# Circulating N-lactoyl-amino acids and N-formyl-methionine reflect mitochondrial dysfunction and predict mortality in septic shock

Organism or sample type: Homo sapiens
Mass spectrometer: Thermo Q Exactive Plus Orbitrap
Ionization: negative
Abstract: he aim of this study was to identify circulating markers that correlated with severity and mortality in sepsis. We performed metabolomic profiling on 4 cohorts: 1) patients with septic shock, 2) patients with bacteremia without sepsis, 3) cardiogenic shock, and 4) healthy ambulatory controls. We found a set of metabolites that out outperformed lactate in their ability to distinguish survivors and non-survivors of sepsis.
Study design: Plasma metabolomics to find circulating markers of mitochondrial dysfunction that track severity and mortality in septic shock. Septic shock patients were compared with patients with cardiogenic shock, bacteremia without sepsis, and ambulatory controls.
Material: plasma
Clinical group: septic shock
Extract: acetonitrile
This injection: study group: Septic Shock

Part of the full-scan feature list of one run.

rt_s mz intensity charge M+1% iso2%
175 130.011 1.2e5 - - -
175 227.054 1.1e5 - - -
175 263.029 6.2e4 - - -
175 236.010 5.8e4 - - -
175 84.029 4.7e4 - - -
175 167.007 3.7e4 - - -
175 288.049 3.5e4 - - -
176 465.249 2.8e5 - - -
176 199.059 1.2e5 - - -
176 200.033 1.0e5 - - -
176 146.966 9.4e4 - - -
176 106.041 8.5e4 - - -
176 230.003 4.0e4 - - -
176 132.075 3.9e4 - - -
176 178.060 3.9e4 - - -
177 186.041 5.1e5 - - -
177 117.052 1.9e5 - - -
177 300.039 1.1e5 - - -
177 370.135 6.5e4 2 36 -
177 154.000 3.6e4 - - -
177 222.937 3.4e4 - - -
178 151.061 4.0e5 - - -
178 320.065 1.2e5 - - -
178 217.089 8.4e4 - - -
178 149.082 5.1e4 - - -
178 281.089 4.3e4 - - -
178 322.063 3.7e4 - - -
178 190.965 3.6e4 - - -
178 91.040 3.4e4 - - -
180 284.089 6.8e5 1 12 -
180 149.047 1.8e5 - - -
180 341.110 1.4e5 1 15 -
180 134.054 5.2e4 - - -
180 344.085 4.7e4 - - -
180 324.095 3.7e4 - - -
181 94.981 9.4e5 - - -
181 262.620 5.7e5 2 32 -
181 317.066 1.5e5 - - -
181 152.047 9.4e4 - - -
181 366.092 6.5e4 - - -
181 263.054 5.5e4 - - -
181 319.063 4.9e4 - - -
181 344.157 4.7e4 - - -
181 216.023 3.8e4 - - -
181 548.230 3.6e4 - - -
181 455.057 3.6e4 - - -
181 93.002 3.4e4 - - -
181 216.043 3.3e4 - - -
182 203.033 6.5e4 - - -
182 359.099 5.0e4 - - -
183 177.040 6.9e5 - - -
183 98.025 5.8e5 - - -
183 147.066 4.0e5 1 7 -
183 301.011 1.2e5 - - -
183 134.047 1.1e5 - - -
183 136.077 7.0e4 - - -
183 240.036 6.6e4 - - -
183 256.026 5.9e4 - - -
183 182.989 5.6e4 - - -
183 236.000 5.3e4 - - -
183 356.099 4.9e4 - - -
183 300.016 4.2e4 - - -
183 298.037 3.7e4 - - -
183 275.997 3.6e4 - - -
183 266.028 3.4e4 - - -
185 124.002 2.2e5 - - -
185 159.103 1.1e5 - - -
185 147.947 5.9e4 - - -
185 135.056 4.6e4 - - -
185 135.012 4.2e4 - - -
185 223.020 4.0e4 - - -
185 213.002 3.9e4 - - -
186 141.092 6.2e5 1 10 -
186 422.121 9.0e4 - - -
186 179.047 6.5e4 - - -
187 306.058 5.2e5 1 9 -
187 435.090 1.8e5 - - -
187 460.104 1.6e5 - - -
187 192.990 1.6e5 - - -
187 421.093 8.4e4 - - -
187 344.208 7.9e4 - - -
187 186.056 6.7e4 - - -
187 389.095 5.5e4 - - -
187 74.962 5.3e4 - - -
187 240.197 4.4e4 - - -
188 273.993 3.0e5 - - -
188 123.902 2.8e5 - - -
188 135.066 2.1e5 - - -
188 119.947 1.5e5 - - -
188 239.009 1.2e5 - - -
188 275.989 1.1e5 - - -
188 455.109 8.5e4 - - -
188 121.944 5.3e4 - - -
190 282.047 2.3e5 - - -
190 425.120 2.2e5 - - -
190 195.087 1.9e5 - - -
190 195.811 1.6e5 - - -
190 465.099 8.0e4 - - -
191 288.922 7.3e5 - - -
191 286.925 6.3e5 - - -
191 85.030 6.1e5 - - -
191 269.151 4.8e5 1 16 -
191 290.919 2.3e5 - - -
191 339.050 2.3e5 - - -
191 303.083 2.1e5 - - -
191 252.946 1.7e5 - - -
191 92.026 1.7e5 - - -
191 340.213 1.3e5 - - -
191 166.861 1.0e5 - - -
191 378.122 9.9e4 - - -
191 443.075 8.0e4 - - -
191 245.026 7.9e4 - - -
191 134.074 7.3e4 - - -
191 469.208 7.0e4 - - -
191 135.971 6.9e4 - - -
191 763.319 6.7e4 - - -
191 227.104 6.1e4 - - -
191 211.098 5.8e4 - - -
191 304.897 5.2e4 - - -
191 484.284 5.1e4 - - -
191 196.843 5.1e4 - - -
191 407.280 3.5e4 - - -
192 171.008 8.4e5 1 8 47
192 294.993 4.1e5 - - -
192 170.997 4.0e5 - - -
192 167.837 3.4e5 - - -
192 250.949 2.4e5 - - -
192 132.900 1.9e5 - - -
192 137.892 1.5e5 - - -
192 125.900 1.5e5 - - -
192 160.868 1.3e5 - - -
192 399.167 1.3e5 - - -
192 356.140 1.2e5 - - -
192 320.164 1.1e5 - - -
192 200.056 1.0e5 - - -
192 293.998 9.7e4 - - -
192 501.227 9.0e4 - - -
192 358.137 8.8e4 - - -
192 281.115 8.6e4 - - -
192 136.028 8.4e4 - - -
192 127.897 7.7e4 - - -
192 149.987 7.4e4 - - -
192 236.057 7.4e4 - - -
192 248.096 7.3e4 - - -
192 162.866 6.9e4 - - -
192 291.112 6.2e4 - - -
192 283.192 5.7e4 - - -
192 83.014 5.2e4 - - -
192 277.033 5.1e4 - - -
192 70.261 5.1e4 - - -
192 123.056 4.3e4 - - -
193 152.884 9.4e5 - - -
193 280.037 5.0e5 - - -
193 214.028 4.4e5 - - -
193 135.895 4.3e5 - - -
193 149.045 3.9e5 - - -
193 169.834 3.6e5 - - -
193 245.139 3.2e5 - - -
193 144.045 3.1e5 - - -
193 110.025 2.4e5 - - -
193 158.871 2.0e5 - - -
193 197.808 2.0e5 - - -
193 171.832 1.8e5 - - -
193 202.072 1.7e5 - - -
193 219.037 1.7e5 - - -
193 281.020 1.5e5 - - -
193 282.033 1.5e5 - - -
193 216.025 1.4e5 - - -
193 226.816 1.3e5 - - -
193 239.040 1.1e5 - - -
193 315.136 1.1e5 - - -
193 112.040 1.1e5 - - -
193 300.068 1.1e5 - - -
193 152.035 1.0e5 - - -
193 349.167 1.0e5 2 41 -
193 342.078 9.1e4 - - -
193 311.071 7.9e4 - - -
193 175.098 7.6e4 - - -
193 140.035 6.4e4 - - -
193 173.829 6.1e4 - - -
193 82.030 6.1e4 - - -
193 442.142 5.2e4 - - -
193 382.722 4.7e4 - - -
193 314.084 4.6e4 - - -
194 150.887 8.7e5 - - -
194 268.801 7.4e5 - - -
194 210.842 5.3e5 - - -
194 270.798 4.8e5 - - -
194 266.804 4.3e5 - - -
194 110.899 3.7e5 - - -
194 154.881 3.5e5 - - -
194 142.015 3.4e5 - - -
194 265.061 3.0e5 - - -
194 134.061 2.7e5 - - -
194 284.775 2.5e5 - - -
194 286.772 1.9e5 - - -
194 257.078 1.7e5 - - -
194 159.030 1.7e5 - - -
194 225.008 1.6e5 - - -
194 275.036 1.5e5 - - -
